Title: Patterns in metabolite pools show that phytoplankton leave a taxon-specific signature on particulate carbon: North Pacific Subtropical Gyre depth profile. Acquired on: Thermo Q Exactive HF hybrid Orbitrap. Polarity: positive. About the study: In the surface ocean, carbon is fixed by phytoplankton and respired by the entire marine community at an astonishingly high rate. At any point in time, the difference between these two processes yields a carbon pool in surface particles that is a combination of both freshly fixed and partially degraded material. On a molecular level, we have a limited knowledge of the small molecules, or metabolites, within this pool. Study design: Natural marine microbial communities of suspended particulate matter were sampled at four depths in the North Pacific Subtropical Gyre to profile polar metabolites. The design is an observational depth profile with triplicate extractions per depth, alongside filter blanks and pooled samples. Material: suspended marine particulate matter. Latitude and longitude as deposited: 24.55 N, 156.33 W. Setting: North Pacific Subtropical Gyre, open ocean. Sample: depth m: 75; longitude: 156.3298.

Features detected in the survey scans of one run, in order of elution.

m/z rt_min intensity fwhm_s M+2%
123.046 5.71 7.8e4 2 -
438.234 5.71 5.5e4 3 -
496.276 5.71 5.4e4 6 -
346.187 5.72 4.8e4 3 -
591.265 5.73 5.9e4 18 -
286.202 5.73 5.6e4 6 -
613.274 5.73 4.6e4 2 -
123.046 5.73 8.2e4 2 -
352.197 5.74 3.8e5 3 -
357.152 5.74 2.0e5 3 -
335.170 5.75 6.3e4 3 -
380.228 5.75 6.1e4 3 -
111.044 5.75 4.6e5 1 -
141.047 5.75 3.9e5 1 -
123.056 5.75 3.3e5 1 -
115.039 5.75 2.4e5 2 -
99.045 5.75 2.0e5 1 -
126.055 5.75 1.9e5 2 -
145.050 5.75 1.8e5 1 -
110.060 5.75 1.5e5 2 -
96.045 5.75 1.4e5 1 -
124.040 5.75 1.3e5 1 -
113.024 5.75 1.1e5 1 -
168.066 5.75 1.0e5 2 -
150.085 5.75 8.3e4 2 -
112.076 5.75 6.8e4 2 -
123.046 5.76 8.3e4 6 -
111.522 5.78 1.2e5 423 -
111.044 5.79 3.9e5 1 -
99.045 5.79 2.3e5 1 -
126.055 5.79 1.5e5 1 -
145.050 5.79 1.2e5 1 -
231.116 5.79 1.1e5 1 -
96.045 5.79 9.4e4 1 -
113.024 5.79 9.3e4 1 -
110.060 5.79 7.6e4 2 -
413.198 5.80 7.7e4 4 -
358.270 5.80 4.8e4 2 -
404.740 5.80 8.0e4 2 -
578.300 5.80 6.1e4 2 -
